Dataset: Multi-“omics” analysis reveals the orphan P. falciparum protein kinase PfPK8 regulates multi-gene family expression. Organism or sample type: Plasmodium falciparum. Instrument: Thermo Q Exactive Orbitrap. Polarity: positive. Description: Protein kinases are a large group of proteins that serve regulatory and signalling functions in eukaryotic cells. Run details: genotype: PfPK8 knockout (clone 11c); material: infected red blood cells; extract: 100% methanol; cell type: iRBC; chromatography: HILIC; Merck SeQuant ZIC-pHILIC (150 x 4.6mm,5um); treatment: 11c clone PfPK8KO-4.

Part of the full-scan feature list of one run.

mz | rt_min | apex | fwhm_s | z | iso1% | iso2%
863.563 | 3.80 | 5.4e5 | 9 | - | - | -
1072.309 | 3.80 | 4.6e5 | 13 | - | - | -
717.228 | 3.80 | 4.1e5 | 8 | - | - | -
569.191 | 3.80 | 3.5e5 | 7 | - | - | -
583.512 | 3.80 | 2.5e5 | 8 | - | - | -
101.026 | 3.80 | 2.3e5 | 8 | - | - | -
746.147 | 3.81 | 8.0e5 | 10 | 1 | 72 | -
699.502 | 3.81 | 7.1e5 | 8 | - | - | -
596.525 | 3.81 | 7.0e5 | 10 | 1 | 51 | -
617.160 | 3.81 | 6.0e5 | 5 | - | - | -
896.184 | 3.81 | 3.8e5 | 7 | - | - | -
572.525 | 3.81 | 1.9e5 | 9 | - | - | -
987.251 | 3.83 | 5.4e5 | 8 | - | - | -
617.514 | 3.83 | 4.9e5 | 9 | - | - | -
673.129 | 3.83 | 4.4e5 | 8 | - | - | -
620.525 | 3.83 | 4.1e5 | 9 | - | - | -
705.219 | 3.83 | 3.6e5 | 5 | - | - | -
881.594 | 3.84 | 1.3e6 | 14 | - | - | -
656.524 | 3.84 | 1.0e6 | 12 | 1 | 56 | -
680.471 | 3.84 | 9.5e5 | 7 | - | - | -
622.540 | 3.84 | 9.3e5 | 14 | - | - | -
778.234 | 3.84 | 9.0e5 | 11 | - | - | -
630.508 | 3.84 | 8.4e5 | 10 | - | - | -
568.191 | 3.84 | 8.2e5 | 10 | - | - | -
626.176 | 3.84 | 8.2e5 | 10 | - | - | -
996.307 | 3.84 | 5.7e5 | 11 | - | - | -
672.130 | 3.84 | 5.6e5 | 14 | - | - | -
1234.095 | 3.84 | 5.4e5 | 7 | - | - | -
648.556 | 3.84 | 4.0e5 | 8 | - | - | -
373.098 | 3.84 | 2.3e5 | 4 | - | - | -
663.453 | 3.86 | 1.2e6 | 14 | - | - | -
922.288 | 3.86 | 1.2e6 | 14 | 1 | 63 | -
606.507 | 3.86 | 1.2e6 | 12 | - | - | -
1204.318 | 3.86 | 1.2e6 | 17 | - | - | -
851.259 | 3.86 | 1.1e6 | 11 | - | - | -
522.118 | 3.86 | 9.2e5 | 7 | - | - | -
1194.816 | 3.86 | 8.7e5 | 13 | - | - | -
582.508 | 3.86 | 8.6e5 | 10 | - | - | -
682.540 | 3.86 | 8.3e5 | 10 | - | - | -
630.196 | 3.86 | 6.8e5 | 12 | - | - | -
642.209 | 3.86 | 6.5e5 | 7 | - | - | -
716.229 | 3.86 | 5.7e5 | 13 | - | - | -
1207.073 | 3.86 | 5.7e5 | 5 | - | - | -
580.492 | 3.86 | 2.8e5 | 8 | - | - | -
314.277 | 3.86 | 2.3e5 | 11 | - | - | -
281.052 | 3.87 | 1.3e6 | 16 | - | - | -
554.177 | 3.87 | 1.1e6 | 8 | - | - | -
337.274 | 3.87 | 8.0e5 | 8 | - | - | -
629.202 | 3.87 | 7.8e5 | 9 | - | - | -
556.174 | 3.87 | 6.5e5 | 7 | - | - | -
87.735 | 3.87 | 5.8e5 | 4 | - | - | -
322.078 | 3.87 | 5.0e5 | 16 | - | - | -
463.130 | 3.87 | 4.1e5 | 13 | - | - | -
224.065 | 3.87 | 3.6e5 | 8 | - | - | -
986.254 | 3.89 | 1.2e6 | 15 | - | - | -
648.627 | 3.89 | 1.0e6 | 13 | - | - | -
513.318 | 3.89 | 9.7e5 | 11 | - | - | -
494.172 | 3.89 | 9.2e5 | 10 | - | - | -
872.769 | 3.89 | 7.6e5 | 7 | 1 | 80 | -
299.062 | 3.89 | 6.7e5 | 13 | - | - | -
1235.106 | 3.89 | 6.7e5 | 7 | - | - | -
374.290 | 3.89 | 6.3e5 | 5 | - | - | -
896.769 | 3.89 | 6.1e5 | 7 | - | - | -
248.059 | 3.89 | 6.1e5 | 5 | - | - | -
538.519 | 3.89 | 5.8e5 | 7 | - | - | -
523.115 | 3.89 | 3.2e5 | 12 | - | - | -
876.798 | 3.89 | 3.1e5 | 4 | - | - | -
1129.314 | 3.90 | 1.1e6 | 9 | - | - | -
595.135 | 3.90 | 7.6e5 | 10 | - | - | -
898.781 | 3.90 | 7.2e5 | 4 | - | - | -
874.783 | 3.90 | 7.2e5 | 7 | - | - | -
502.315 | 3.90 | 7.0e5 | 11 | - | - | -
448.100 | 3.90 | 6.9e5 | 10 | - | - | -
552.159 | 3.90 | 4.1e5 | 13 | - | - | -
86.951 | 3.92 | 1.3e6 | 7 | - | - | -
511.302 | 3.92 | 3.3e5 | 7 | - | - | -
87.735 | 3.94 | 1.2e6 | 6 | - | - | -
1203.335 | 3.94 | 7.6e5 | 6 | - | - | -
299.258 | 3.94 | 7.4e5 | 10 | - | - | -
316.284 | 3.94 | 7.1e5 | 4 | - | - | -
356.071 | 3.94 | 6.8e5 | 17 | - | - | -
430.089 | 3.94 | 3.3e5 | 14 | - | - | -
798.598 | 3.95 | 1.0e6 | 10 | - | - | -
1128.311 | 3.95 | 1.0e6 | 15 | - | - | -
485.287 | 3.95 | 9.7e5 | 10 | - | - | -
480.156 | 3.95 | 9.5e5 | 5 | - | - | -
479.178 | 3.95 | 9.4e5 | 12 | - | - | -
1205.317 | 3.97 | 1.3e6 | 12 | 1 | 95 | 80
804.552 | 3.97 | 1.2e6 | 5 | - | - | -
87.287 | 3.97 | 1.1e6 | 6 | - | - | -
360.274 | 3.97 | 8.7e5 | 5 | - | - | -
89.954 | 3.97 | 8.0e5 | 7 | - | - | -
86.728 | 3.97 | 7.9e5 | 5 | - | - | -
429.373 | 3.97 | 4.5e5 | 16 | - | - | -
346.259 | 3.97 | 4.5e5 | 8 | - | - | -
830.568 | 3.97 | 3.9e5 | 7 | - | - | -
189.892 | 3.97 | 3.6e5 | 16 | - | - | -
89.618 | 3.97 | 3.4e5 | 19 | - | - | -
389.111 | 3.98 | 1.2e6 | 7 | - | - | -
445.120 | 3.98 | 8.8e5 | 10 | - | - | -
